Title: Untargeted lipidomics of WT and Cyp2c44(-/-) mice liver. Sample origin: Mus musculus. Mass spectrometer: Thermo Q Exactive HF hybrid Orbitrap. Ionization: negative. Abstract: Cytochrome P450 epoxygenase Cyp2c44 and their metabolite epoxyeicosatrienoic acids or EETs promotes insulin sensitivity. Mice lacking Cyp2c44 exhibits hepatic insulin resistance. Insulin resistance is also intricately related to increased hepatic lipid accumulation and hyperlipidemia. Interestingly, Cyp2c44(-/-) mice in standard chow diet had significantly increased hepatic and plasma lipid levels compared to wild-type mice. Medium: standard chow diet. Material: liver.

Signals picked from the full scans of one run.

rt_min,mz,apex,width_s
12.25,377.1830,1.0e5,20
12.25,313.1308,1.0e5,118
12.25,371.1722,1.0e5,83
12.25,343.1771,1.0e5,101
12.25,435.2249,9.8e4,18
12.27,834.5308,3.8e5,13
12.27,273.0985,2.7e5,120
12.27,375.1672,2.4e5,31
12.27,810.5307,2.3e5,11
12.27,287.1144,2.3e5,93
12.27,331.1409,2.3e5,95
12.27,329.1617,2.2e5,44
12.27,361.1517,2.1e5,29
12.27,359.1723,2.0e5,75
12.27,299.1147,1.7e5,108
12.27,301.1303,1.6e5,154
12.27,375.2036,1.5e5,22
12.27,431.1931,1.5e5,28
12.27,373.1878,1.5e5,54
12.27,373.1515,1.5e5,48
12.27,391.1626,1.5e5,23
12.27,242.9439,1.5e5,18
12.27,475.2193,1.5e5,24
12.27,283.1195,1.4e5,96
12.27,445.2455,1.4e5,18
12.27,403.1621,1.3e5,24
12.27,343.1408,1.3e5,103
12.27,401.1827,1.3e5,37
12.27,347.1722,1.2e5,107
12.27,489.2352,1.2e5,22
12.27,331.1773,1.1e5,102
12.27,433.2453,1.1e5,15
12.27,461.2041,1.1e5,23
12.27,449.2045,1.1e5,18
12.27,247.0827,9.9e4,106
12.27,505.2306,9.8e4,23
12.27,359.1360,9.7e4,96
12.27,405.2144,9.7e4,20
12.29,405.1782,1.0e5,22
12.29,315.1098,9.8e4,127
12.33,545.2230,1.0e5,148
12.56,291.0341,1.8e5,130
12.68,443.1545,1.4e5,135
12.68,501.1965,1.2e5,140
12.68,487.1809,1.1e5,148
12.68,429.1387,1.1e5,132
12.76,459.1497,1.0e5,135
12.82,851.5654,1.3e5,43
13.10,200.1198,1.2e5,107
13.41,212.9114,1.1e5,52
14.26,225.0133,2.2e5,114
14.40,401.1074,1.1e5,131
